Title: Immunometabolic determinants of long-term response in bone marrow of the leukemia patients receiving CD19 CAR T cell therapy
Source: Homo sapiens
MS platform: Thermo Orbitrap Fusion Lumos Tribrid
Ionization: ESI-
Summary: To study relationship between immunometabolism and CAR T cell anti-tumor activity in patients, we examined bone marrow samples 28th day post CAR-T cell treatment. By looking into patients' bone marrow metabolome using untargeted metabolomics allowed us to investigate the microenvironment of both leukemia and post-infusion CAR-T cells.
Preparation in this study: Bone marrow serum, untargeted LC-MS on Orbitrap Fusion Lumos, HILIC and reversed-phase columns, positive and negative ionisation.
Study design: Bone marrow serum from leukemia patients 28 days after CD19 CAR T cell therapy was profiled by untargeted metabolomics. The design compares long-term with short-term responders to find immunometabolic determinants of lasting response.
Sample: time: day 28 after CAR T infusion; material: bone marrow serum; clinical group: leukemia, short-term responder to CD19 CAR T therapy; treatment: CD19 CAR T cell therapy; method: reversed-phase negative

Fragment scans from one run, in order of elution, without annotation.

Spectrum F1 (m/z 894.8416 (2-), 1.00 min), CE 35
          m/z (Th) Relative intensity
          112.9852              1.000
          180.9725              0.186
          248.9597              0.729
          316.9472              0.555
          384.9342              0.360
          452.9221              0.297
          520.9089              0.227
          588.8966              0.200
          724.8708              0.135
          792.8583              0.149

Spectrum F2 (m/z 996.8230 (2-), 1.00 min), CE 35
          m/z (Th) Relative intensity
          112.9852              1.000
          180.9725              0.200
          248.9596              0.838
          316.9470              0.682
          384.9337              0.367
          452.9216              0.400
          520.9084              0.384
          588.8958              0.432
          656.8831              0.244
          724.8701              0.129

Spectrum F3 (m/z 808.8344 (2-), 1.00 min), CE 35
          m/z (Th) Relative intensity
          112.9852              1.000
          180.9726              0.171
          248.9597              0.701
          316.9470              0.505
          384.9338              0.418
          452.9217              0.362
          520.9084              0.194
          588.8961              0.082

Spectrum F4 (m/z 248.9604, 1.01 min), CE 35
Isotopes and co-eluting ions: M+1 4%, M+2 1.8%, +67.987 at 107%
          m/z (Th) Relative intensity
           44.9977              1.000
          112.9850              0.417

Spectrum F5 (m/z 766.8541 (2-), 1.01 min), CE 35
          m/z (Th) Relative intensity
          102.9563              0.147
          112.9851              1.000
          180.9724              0.138
          248.9595              0.582
          290.8548              0.176
          316.9469              0.408
          384.9337              0.221
          452.9213              0.157
          494.8168              0.143
          520.9086              0.159

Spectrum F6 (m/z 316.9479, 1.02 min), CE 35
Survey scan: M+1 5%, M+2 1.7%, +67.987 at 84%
          m/z (Th) Relative intensity
          112.9850              1.000

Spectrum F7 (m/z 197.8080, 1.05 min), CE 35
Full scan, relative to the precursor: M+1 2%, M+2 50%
          m/z (Th) Relative intensity
          160.8415              0.387
          162.8384              1.000
          197.8072              0.149

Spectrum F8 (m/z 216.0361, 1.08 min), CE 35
          m/z (Th) Relative intensity
           87.0039              0.620
          125.8727              1.000
          126.8355              0.537
          129.0432              0.614
          172.9992              0.577

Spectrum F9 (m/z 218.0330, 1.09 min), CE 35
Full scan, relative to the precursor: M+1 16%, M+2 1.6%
          m/z (Th) Relative intensity
           43.0472              0.186
           71.0412              0.156
           92.9274              1.000
          115.0334              0.179
          115.0381              0.172
          127.8696              0.252

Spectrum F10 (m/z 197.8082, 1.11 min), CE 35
          m/z (Th) Relative intensity
          160.8414              0.377
          162.8383              1.000
          197.8071              0.154

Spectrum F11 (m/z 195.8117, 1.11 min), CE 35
          m/z (Th) Relative intensity
          160.8414              1.000
          195.8102              0.120

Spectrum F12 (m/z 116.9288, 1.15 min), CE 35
          m/z (Th) Relative intensity
           73.0290              0.086
           99.9252              1.000
          116.9279              0.591

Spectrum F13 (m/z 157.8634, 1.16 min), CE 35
          m/z (Th) Relative intensity
           41.9982              0.107
           47.0458              0.063
          122.8935              0.300
          125.8725              1.000
          157.8621              0.393

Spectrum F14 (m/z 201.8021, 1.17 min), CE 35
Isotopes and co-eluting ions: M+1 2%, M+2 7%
          m/z (Th) Relative intensity
          164.8353              1.000
          166.8324              0.288
          201.8012              0.137

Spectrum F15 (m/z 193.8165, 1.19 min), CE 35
          m/z (Th) Relative intensity
          158.8459              1.000
          193.8147              0.116

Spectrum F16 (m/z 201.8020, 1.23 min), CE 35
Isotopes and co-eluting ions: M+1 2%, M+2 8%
          m/z (Th) Relative intensity
          164.8354              1.000
          166.8324              0.312
          201.8012              0.138

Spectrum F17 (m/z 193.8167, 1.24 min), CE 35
          m/z (Th) Relative intensity
          158.8460              1.000
          193.8145              0.101

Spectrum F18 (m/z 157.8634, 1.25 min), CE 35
          m/z (Th) Relative intensity
           41.9982              0.101
           61.9878              0.091
           85.0295              0.076
           85.9767              0.075
          122.8938              0.224
          125.8726              1.000
          157.8622              0.337

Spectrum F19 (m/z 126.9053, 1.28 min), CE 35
          m/z (Th) Relative intensity
           41.9981              0.151
           57.0050              0.086
           69.9728              0.074
           80.9163              0.303
          126.9043              1.000

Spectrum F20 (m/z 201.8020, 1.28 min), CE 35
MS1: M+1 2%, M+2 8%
          m/z (Th) Relative intensity
          164.8354              1.000
          166.8324              0.291
          201.8012              0.147

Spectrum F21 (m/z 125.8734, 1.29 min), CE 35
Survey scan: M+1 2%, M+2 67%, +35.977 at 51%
          m/z (Th) Relative intensity
           53.0532              0.282
           79.9570              0.581
          122.9318              0.314
          125.8724              1.000

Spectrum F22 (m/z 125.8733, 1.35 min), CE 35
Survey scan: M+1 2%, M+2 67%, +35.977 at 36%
          m/z (Th) Relative intensity
           40.1423              0.136
           40.7403              0.168
           40.7715              0.163
           41.0140              0.173
           41.9981              0.153
           44.3216              0.153
           44.6062              0.150
           49.7854              0.144
           69.5643              0.147
          125.8725              1.000

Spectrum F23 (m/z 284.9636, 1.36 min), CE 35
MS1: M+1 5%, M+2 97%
          m/z (Th) Relative intensity
          125.8725              1.000
          160.8413              0.155

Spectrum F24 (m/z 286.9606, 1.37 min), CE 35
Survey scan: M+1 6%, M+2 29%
          m/z (Th) Relative intensity
          125.8726              0.524
          127.8696              1.000
          162.8384              0.230

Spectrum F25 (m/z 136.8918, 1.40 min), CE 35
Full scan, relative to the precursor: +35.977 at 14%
          m/z (Th) Relative intensity
           44.9977              1.000
           93.0340              0.056
           99.9252              0.104
          136.8911              0.188

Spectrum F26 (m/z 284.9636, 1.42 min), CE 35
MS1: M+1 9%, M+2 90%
          m/z (Th) Relative intensity
           87.0083              0.088
          116.9279              0.060
          125.8725              1.000
          160.8413              0.113

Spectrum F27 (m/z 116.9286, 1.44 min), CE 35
          m/z (Th) Relative intensity
           99.9252              1.000
          116.9279              0.610

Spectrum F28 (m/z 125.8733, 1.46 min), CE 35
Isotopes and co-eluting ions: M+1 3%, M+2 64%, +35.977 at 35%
          m/z (Th) Relative intensity
           40.9478              0.330
           41.9981              0.326
           42.0611              0.329
           47.0080              0.273
           48.0204              0.270
           48.9222              0.287
           70.9247              0.344
           82.0293              1.000
          125.8731              0.591

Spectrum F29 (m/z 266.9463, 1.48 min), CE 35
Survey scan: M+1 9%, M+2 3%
          m/z (Th) Relative intensity
           98.9554              0.048
          109.9333              0.242
          121.9989              1.000
          123.0068              0.055
          125.9282              0.217
          133.9445              0.115
          165.0046              0.749
          166.0123              0.053
          248.9346              0.087

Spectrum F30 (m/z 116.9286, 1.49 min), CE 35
          m/z (Th) Relative intensity
           73.0290              0.053
           74.0243              0.065
           99.9252              1.000
          116.9279              0.556

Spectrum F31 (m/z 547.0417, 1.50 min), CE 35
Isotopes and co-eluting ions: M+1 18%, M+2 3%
          m/z (Th) Relative intensity
          167.0201              1.000
          357.0297              0.195

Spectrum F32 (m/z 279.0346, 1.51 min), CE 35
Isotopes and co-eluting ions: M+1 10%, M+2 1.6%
          m/z (Th) Relative intensity
           69.0089              0.044
           96.0197              0.123
          124.0145              0.286
          167.0201              1.000

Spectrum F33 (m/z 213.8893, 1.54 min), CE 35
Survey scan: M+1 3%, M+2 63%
          m/z (Th) Relative intensity
          125.8725              1.000

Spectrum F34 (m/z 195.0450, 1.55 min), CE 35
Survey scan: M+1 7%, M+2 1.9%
          m/z (Th) Relative intensity
           60.0530              0.309
           61.0592              0.238
           87.0415              0.181
           88.0145              0.474
           88.0478              0.580
           89.0208              1.000
           89.0540              0.257
          112.0144              0.368
          113.0207              0.875
          114.0269              0.628

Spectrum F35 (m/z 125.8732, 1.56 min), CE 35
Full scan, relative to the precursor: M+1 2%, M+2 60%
          m/z (Th) Relative intensity
           42.1968              0.263
           43.5649              0.243
           49.7881              0.325
           64.5397              0.321
           81.7218              0.302
           82.3427              0.292
           92.9513              0.299
           94.3342              0.263
          120.8619              0.292
          125.8724              1.000

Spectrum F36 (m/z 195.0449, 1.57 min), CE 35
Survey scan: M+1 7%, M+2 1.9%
          m/z (Th) Relative intensity
           88.0145              0.340
           88.0478              0.335
           89.0179              0.349
           89.0208              0.690
           89.0511              0.472
           90.0241              0.647
          113.0177              0.348
          114.0240              1.000
          115.0303              0.731
          160.8413              0.932

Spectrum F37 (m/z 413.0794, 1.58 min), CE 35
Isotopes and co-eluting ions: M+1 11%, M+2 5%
          m/z (Th) Relative intensity
           88.0145              0.066
           88.0478              0.080
           89.0208              0.147
          112.0144              0.170
          113.0207              0.431
          114.0269              0.353
          132.0375              0.042
          195.0439              1.000

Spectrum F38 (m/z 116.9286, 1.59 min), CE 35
          m/z (Th) Relative intensity
           99.9252              1.000
          116.9279              0.575

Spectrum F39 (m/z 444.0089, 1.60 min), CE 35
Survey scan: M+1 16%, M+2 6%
          m/z (Th) Relative intensity
          133.9967              0.462
          159.9758              1.000
          160.9837              0.185
          176.0373              0.174
          178.0529              0.784
          203.9654              0.336
          204.9732              0.267
          222.0425              0.153
          266.0321              0.376
          292.0116              0.150

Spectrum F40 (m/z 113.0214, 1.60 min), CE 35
          m/z (Th) Relative intensity
           44.9977              0.413
           68.9953              1.000

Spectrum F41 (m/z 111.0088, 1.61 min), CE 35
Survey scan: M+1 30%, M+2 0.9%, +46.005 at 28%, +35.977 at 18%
          m/z (Th) Relative intensity
           41.0028              1.000
           41.9980              0.243
           43.0185              0.082
           67.0185              0.826
          111.0081              0.696

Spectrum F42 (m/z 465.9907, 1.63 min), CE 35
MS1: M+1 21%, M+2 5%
          m/z (Th) Relative intensity
          133.9966              0.105
          159.9758              0.189
          176.9785              0.097
          177.0451              0.090
          204.9732              0.075
          221.0347              1.000
          221.9760              0.104
          261.9681              0.070
          288.0142              0.219
          332.0041              0.157

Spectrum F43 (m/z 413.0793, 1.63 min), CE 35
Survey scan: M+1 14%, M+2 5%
          m/z (Th) Relative intensity
           88.0145              0.086
           88.0478              0.094
           89.0208              0.164
          112.0144              0.196
          113.0207              0.493
          114.0269              0.379
          195.0439              1.000

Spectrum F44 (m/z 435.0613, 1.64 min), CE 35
          m/z (Th) Relative intensity
           89.0208              0.244
          113.0207              0.371
          114.0270              0.327
          168.9583              0.309
          195.0439              1.000
          212.9812              0.200
          213.0144              0.247
          241.0095              0.361
          256.9709              0.375
          328.9889              0.180

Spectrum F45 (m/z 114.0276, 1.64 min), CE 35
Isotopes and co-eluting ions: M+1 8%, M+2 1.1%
          m/z (Th) Relative intensity
           42.0091              0.093
           44.9977              0.066
           46.0011              0.054
           68.9953              1.000
           69.9986              0.910
          114.0269              0.090

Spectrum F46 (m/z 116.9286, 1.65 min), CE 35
          m/z (Th) Relative intensity
           99.9252              1.000
          116.9279              0.562

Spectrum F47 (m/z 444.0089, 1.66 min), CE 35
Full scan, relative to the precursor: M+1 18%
          m/z (Th) Relative intensity
          133.9967              0.436
          159.9758              1.000
          160.9836              0.158
          176.0374              0.145
          178.0529              0.739
          203.9654              0.414
          204.9732              0.320
          222.0427              0.115
          266.0322              0.393
          292.0117              0.203

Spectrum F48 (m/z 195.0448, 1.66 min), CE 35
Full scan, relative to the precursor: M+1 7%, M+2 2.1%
          m/z (Th) Relative intensity
           60.0529              0.278
           61.0592              0.227
           87.0415              0.192
           88.0145              0.497
           88.0478              0.562
           89.0208              1.000
           89.0541              0.251
          112.0144              0.364
          113.0207              0.864
          114.0269              0.610

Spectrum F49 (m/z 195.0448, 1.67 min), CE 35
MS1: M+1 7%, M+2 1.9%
          m/z (Th) Relative intensity
           88.0145              0.076
           88.0478              0.071
           89.0208              0.144
           89.0512              0.105
           90.0241              0.148
          112.9557              0.075
          114.0240              0.199
          115.0303              0.163
          128.0346              1.000
          160.8412              0.194

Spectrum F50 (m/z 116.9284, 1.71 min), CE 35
          m/z (Th) Relative intensity
           99.9252              1.000
          116.9279              0.574

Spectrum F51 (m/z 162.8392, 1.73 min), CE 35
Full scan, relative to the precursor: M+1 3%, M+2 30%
          m/z (Th) Relative intensity
           44.9977              0.835
           92.9954              0.141
          118.9179              1.000
          118.9919              0.449
          134.9132              0.519
          140.9094              0.118
          143.8826              0.121
          144.1508              0.133
          145.8905              0.143
          162.8384              0.688

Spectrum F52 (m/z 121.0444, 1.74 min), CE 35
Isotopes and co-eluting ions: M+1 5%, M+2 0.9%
          m/z (Th) Relative intensity
           77.0541              1.000
          121.0438              0.086

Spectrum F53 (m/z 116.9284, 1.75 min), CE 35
          m/z (Th) Relative intensity
           73.0291              0.055
          100.9254              1.000

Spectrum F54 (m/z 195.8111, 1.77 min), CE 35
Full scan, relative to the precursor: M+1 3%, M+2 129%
          m/z (Th) Relative intensity
           60.0529              0.178
           61.0592              0.148
           88.0145              0.322
           88.0478              0.372
           89.0207              0.607
           89.0540              0.148
          112.0143              0.245
          113.0206              0.508
          114.0269              0.378
          160.8413              1.000

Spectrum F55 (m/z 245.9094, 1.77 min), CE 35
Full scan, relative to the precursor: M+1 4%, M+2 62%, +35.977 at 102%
          m/z (Th) Relative intensity
          125.8725              1.000

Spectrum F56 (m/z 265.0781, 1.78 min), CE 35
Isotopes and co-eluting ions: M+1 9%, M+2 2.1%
          m/z (Th) Relative intensity
           77.0541              0.646
          102.0270              0.057
          121.0438              1.000

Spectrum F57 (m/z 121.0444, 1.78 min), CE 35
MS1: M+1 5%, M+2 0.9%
          m/z (Th) Relative intensity
           77.0541              0.351
           78.0575              1.000
          103.0304              0.043

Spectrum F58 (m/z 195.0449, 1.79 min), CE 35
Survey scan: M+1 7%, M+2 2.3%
          m/z (Th) Relative intensity
           60.0530              0.268
           61.0592              0.217
           88.0145              0.479
           88.0478              0.572
           89.0208              1.000
           89.0541              0.271
          112.0144              0.352
          113.0207              0.857
          114.0269              0.582
          160.8413              0.699

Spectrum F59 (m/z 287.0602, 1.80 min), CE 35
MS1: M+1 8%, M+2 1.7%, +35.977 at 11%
          m/z (Th) Relative intensity
           77.0541              0.467
          102.0271              0.055
          121.0438              1.000
          129.8666              0.107

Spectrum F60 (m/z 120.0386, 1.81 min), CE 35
          m/z (Th) Relative intensity
           76.0478              1.000
           77.0541              0.127
          120.0374              0.080

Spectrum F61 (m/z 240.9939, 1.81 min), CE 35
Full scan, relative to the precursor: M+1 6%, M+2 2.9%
          m/z (Th) Relative intensity
           77.0541              0.286
           96.9595              1.000
          121.0438              0.312

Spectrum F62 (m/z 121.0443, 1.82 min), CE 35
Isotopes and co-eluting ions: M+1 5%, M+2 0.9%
          m/z (Th) Relative intensity
           44.9977              0.169
           77.0541              1.000
           79.0584              0.917
           88.9448              0.051
           94.0218              0.050

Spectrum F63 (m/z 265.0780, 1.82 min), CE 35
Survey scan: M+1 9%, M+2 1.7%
          m/z (Th) Relative intensity
           73.9456              0.129
           77.0541              0.841
           78.0575              0.479
          101.9404              0.268
          117.9353              0.351
          121.0438              1.000
          122.0472              0.987
          132.9888              0.400
          176.9785              0.360
          220.9683              0.102

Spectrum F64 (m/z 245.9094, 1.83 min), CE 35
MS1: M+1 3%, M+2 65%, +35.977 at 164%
          m/z (Th) Relative intensity
          125.8725              1.000

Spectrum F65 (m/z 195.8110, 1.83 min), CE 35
          m/z (Th) Relative intensity
           60.0530              0.150
           61.0592              0.116
           88.0145              0.228
           88.0478              0.268
           89.0208              0.458
           89.0542              0.128
          112.0145              0.179
          113.0207              0.407
          114.0270              0.246
          160.8414              1.000

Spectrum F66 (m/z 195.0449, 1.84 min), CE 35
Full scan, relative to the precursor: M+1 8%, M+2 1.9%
          m/z (Th) Relative intensity
           60.0530              0.273
           61.0592              0.210
           88.0145              0.403
           88.0478              0.580
           89.0208              1.000
           89.0541              0.250
          112.0144              0.355
          113.0207              0.871
          114.0270              0.546
          160.8413              0.697

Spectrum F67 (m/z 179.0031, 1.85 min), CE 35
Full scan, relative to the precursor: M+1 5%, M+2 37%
          m/z (Th) Relative intensity
           44.9977              0.176
           59.0134              0.081
           77.0541              1.000
           88.9875              0.051
           90.9976              0.057
          102.0270              0.052
          121.0438              0.607
          134.9873              0.045

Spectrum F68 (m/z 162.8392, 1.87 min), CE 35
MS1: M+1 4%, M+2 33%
          m/z (Th) Relative intensity
           44.9977              0.868
           59.0135              0.212
           67.9175              0.161
          118.9179              0.763
          118.9919              0.745
          119.0495              0.192
          134.9130              0.479
          145.8901              0.375
          150.8846              0.163
          162.8384              1.000

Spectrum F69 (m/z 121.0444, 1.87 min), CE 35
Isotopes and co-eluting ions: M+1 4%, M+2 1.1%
          m/z (Th) Relative intensity
           77.0541              1.000
          102.0270              0.040
          121.0438              0.095

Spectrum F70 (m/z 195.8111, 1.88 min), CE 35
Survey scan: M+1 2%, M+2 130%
          m/z (Th) Relative intensity
           60.0529              0.316
           61.0592              0.292
           88.0145              0.485
           88.0478              0.612
           89.0208              1.000
           89.0541              0.283
          112.0145              0.353
          113.0207              0.842
          114.0270              0.561
          160.8414              0.956

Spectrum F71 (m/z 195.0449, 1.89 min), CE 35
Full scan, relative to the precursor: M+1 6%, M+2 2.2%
          m/z (Th) Relative intensity
           60.0530              0.284
           88.0145              0.450
           88.0478              0.568
           89.0208              1.000
           89.0541              0.273
           96.9595              0.455
          112.0144              0.339
          113.0206              0.803
          114.0269              0.563
          160.8414              0.440

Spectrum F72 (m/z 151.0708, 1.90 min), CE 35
          m/z (Th) Relative intensity
           44.9978              0.045
           63.0027              0.048
           86.0509              0.449
           88.0665              1.000
          106.0770              0.606
          151.0700              0.126

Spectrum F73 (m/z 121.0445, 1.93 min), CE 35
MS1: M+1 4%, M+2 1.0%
          m/z (Th) Relative intensity
           77.0541              1.000
          121.0438              0.084

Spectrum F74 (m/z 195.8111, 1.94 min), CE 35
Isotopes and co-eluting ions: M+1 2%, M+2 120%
          m/z (Th) Relative intensity
           60.0529              0.118
           61.0592              0.138
           88.0145              0.185
           88.0478              0.266
           89.0208              0.390
           89.0541              0.109
          112.0144              0.155
          113.0207              0.325
          114.0270              0.247
          160.8413              1.000

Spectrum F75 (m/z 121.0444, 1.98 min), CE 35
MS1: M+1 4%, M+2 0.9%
          m/z (Th) Relative intensity
           77.0541              1.000
          102.0270              0.041
          121.0438              0.111

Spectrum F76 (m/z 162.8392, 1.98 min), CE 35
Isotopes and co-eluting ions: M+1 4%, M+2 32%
          m/z (Th) Relative intensity
           44.9977              1.000
           59.0135              0.216
           98.9759              0.148
           99.9252              0.245
          118.9179              0.721
          118.9920              0.826
          123.0838              0.144
          134.9133              0.472
          145.8900              0.236
          162.8385              0.522

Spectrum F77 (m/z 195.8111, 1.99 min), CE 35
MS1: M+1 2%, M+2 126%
          m/z (Th) Relative intensity
           60.0530              0.165
           61.0592              0.153
           88.0145              0.259
           88.0478              0.343
           89.0208              0.561
           89.0541              0.141
          112.0144              0.193
          113.0207              0.437
          114.0269              0.316
          160.8414              1.000

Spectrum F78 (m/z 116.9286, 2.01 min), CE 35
          m/z (Th) Relative intensity
           99.9252              1.000
          116.9278              0.580

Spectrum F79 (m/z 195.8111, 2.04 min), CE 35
          m/z (Th) Relative intensity
           60.0530              0.314
           61.0592              0.190
           87.0415              0.249
           88.0145              0.431
           88.0478              0.531
           89.0208              1.000
          112.0144              0.336
          113.0207              0.732
          114.0270              0.528
          160.8412              0.635

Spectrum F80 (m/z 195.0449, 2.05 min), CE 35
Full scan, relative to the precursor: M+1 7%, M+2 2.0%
          m/z (Th) Relative intensity
           60.0529              0.271
           61.0592              0.260
           88.0145              0.398
           88.0478              0.586
           89.0208              1.000
           89.0540              0.260
           96.9595              0.840
          112.0144              0.352
          113.0207              0.935
          114.0269              0.529

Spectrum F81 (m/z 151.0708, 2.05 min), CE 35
          m/z (Th) Relative intensity
           44.9978              0.052
           63.0028              0.050
           86.0508              0.351
           88.0665              1.000
          106.0770              0.633
          151.0699              0.097

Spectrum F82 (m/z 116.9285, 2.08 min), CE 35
          m/z (Th) Relative intensity
           73.0291              0.087
          100.9254              1.000

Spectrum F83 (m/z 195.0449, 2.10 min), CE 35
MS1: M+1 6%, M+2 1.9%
          m/z (Th) Relative intensity
           60.0530              0.307
           61.0592              0.311
           88.0145              0.537
           88.0478              0.626
           89.0208              1.000
           89.0541              0.248
           96.9595              0.782
          112.0144              0.409
          113.0207              0.841
          114.0269              0.712

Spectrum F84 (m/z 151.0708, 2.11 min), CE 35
          m/z (Th) Relative intensity
           44.9978              0.054
           86.0508              0.343
           88.0665              1.000
          106.0770              0.616
          151.0701              0.069

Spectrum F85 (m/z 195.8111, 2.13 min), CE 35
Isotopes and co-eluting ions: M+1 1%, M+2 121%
          m/z (Th) Relative intensity
           60.0530              0.230
           61.0592              0.166
           87.0415              0.149
           88.0145              0.317
           88.0478              0.350
           89.0208              0.698
          112.0144              0.291
          113.0207              0.617
          114.0269              0.417
          160.8413              1.000

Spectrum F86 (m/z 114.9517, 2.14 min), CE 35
          m/z (Th) Relative intensity
           41.0029              0.070
           41.9981              0.154
           44.9977              0.197
           47.0020              0.212
           68.9953              0.437
           87.9958              0.070
           89.0290              0.083
           97.9307              0.977
          101.0300              0.070
          114.9510              1.000

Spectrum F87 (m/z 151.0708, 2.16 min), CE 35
          m/z (Th) Relative intensity
           86.0509              0.423
           88.0665              1.000
          106.0770              0.662
          107.0499              0.044
          151.0700              0.129

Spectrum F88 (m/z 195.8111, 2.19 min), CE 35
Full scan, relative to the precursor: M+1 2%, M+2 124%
          m/z (Th) Relative intensity
           60.0529              0.164
           87.0417              0.131
           88.0146              0.220
           88.0478              0.339
           89.0208              0.623
           89.0540              0.143
          112.0144              0.214
          113.0207              0.454
          114.0270              0.269
          160.8414              1.000

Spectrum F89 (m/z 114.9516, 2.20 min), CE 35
          m/z (Th) Relative intensity
           41.9981              0.139
           44.9467              0.065
           44.9977              0.158
           47.0021              0.131
           68.9952              0.320
           69.9168              0.060
           71.0135              0.084
           76.0223              0.064
           97.9307              1.000
          114.9510              0.946

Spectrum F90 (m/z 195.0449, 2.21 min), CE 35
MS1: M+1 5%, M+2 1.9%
          m/z (Th) Relative intensity
           60.0529              0.273
           88.0145              0.572
           88.0477              0.527
           89.0207              1.000
           89.0540              0.269
           96.9595              0.576
          112.0143              0.355
          113.0206              0.938
          114.0268              0.527
          160.8411              0.629

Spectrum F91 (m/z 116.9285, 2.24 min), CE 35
          m/z (Th) Relative intensity
           73.0290              0.051
           99.9252              1.000
          116.9279              0.614

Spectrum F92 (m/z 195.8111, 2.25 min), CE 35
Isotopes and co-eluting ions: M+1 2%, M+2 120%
          m/z (Th) Relative intensity
           60.0529              0.159
           61.0592              0.131
           88.0145              0.301
           88.0477              0.265
           89.0208              0.511
          112.0144              0.135
          113.0207              0.384
          114.0269              0.360
          160.8414              1.000
          195.8100              0.173

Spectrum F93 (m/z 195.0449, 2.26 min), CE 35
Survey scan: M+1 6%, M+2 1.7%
          m/z (Th) Relative intensity
           60.0530              0.331
           88.0145              0.543
           88.0478              0.608
           89.0208              1.000
           89.0540              0.264
           96.9595              0.533
          112.0143              0.331
          113.0206              0.845
          114.0269              0.548
          160.8413              0.851

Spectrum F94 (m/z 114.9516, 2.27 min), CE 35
          m/z (Th) Relative intensity
           41.9981              0.131
           44.9978              0.247
           47.0021              0.144
           56.9152              0.069
           59.0135              0.110
           68.9953              0.311
           96.9595              0.062
           96.9668              0.060
           97.9307              0.988
          114.9510              1.000

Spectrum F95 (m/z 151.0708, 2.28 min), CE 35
          m/z (Th) Relative intensity
           44.9978              0.049
           86.0509              0.448
           88.0665              1.000
          106.0770              0.792
          121.0154              0.041
          151.0702              0.105

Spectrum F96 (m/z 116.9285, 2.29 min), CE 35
          m/z (Th) Relative intensity
           73.0290              0.056
           99.9252              1.000
          116.9279              0.574

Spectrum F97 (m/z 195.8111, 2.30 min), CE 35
          m/z (Th) Relative intensity
           60.0529              0.170
           88.0145              0.279
           88.0478              0.355
           89.0208              0.475
           89.0542              0.174
          112.0146              0.147
          113.0208              0.443
          114.0271              0.315
          160.8413              1.000
          195.8102              0.137

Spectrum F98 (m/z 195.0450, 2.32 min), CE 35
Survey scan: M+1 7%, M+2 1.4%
          m/z (Th) Relative intensity
           60.0529              0.288
           88.0145              0.547
           88.0478              0.538
           89.0208              0.878
           89.0541              0.277
           96.9595              0.348
          112.0144              0.391
          113.0207              1.000
          114.0269              0.656
          160.8414              0.628

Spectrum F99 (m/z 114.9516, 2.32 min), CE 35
          m/z (Th) Relative intensity
           41.9981              0.106
           44.9978              0.116
           47.0020              0.101
           52.8928              0.049
           60.0316              0.053
           68.9953              0.250
           96.9405              0.060
           97.9307              0.756
          114.9510              1.000

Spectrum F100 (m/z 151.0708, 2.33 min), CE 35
          m/z (Th) Relative intensity
           44.9978              0.068
           86.0508              0.429
           88.0665              1.000
          106.0770              0.687
          151.0701              0.101
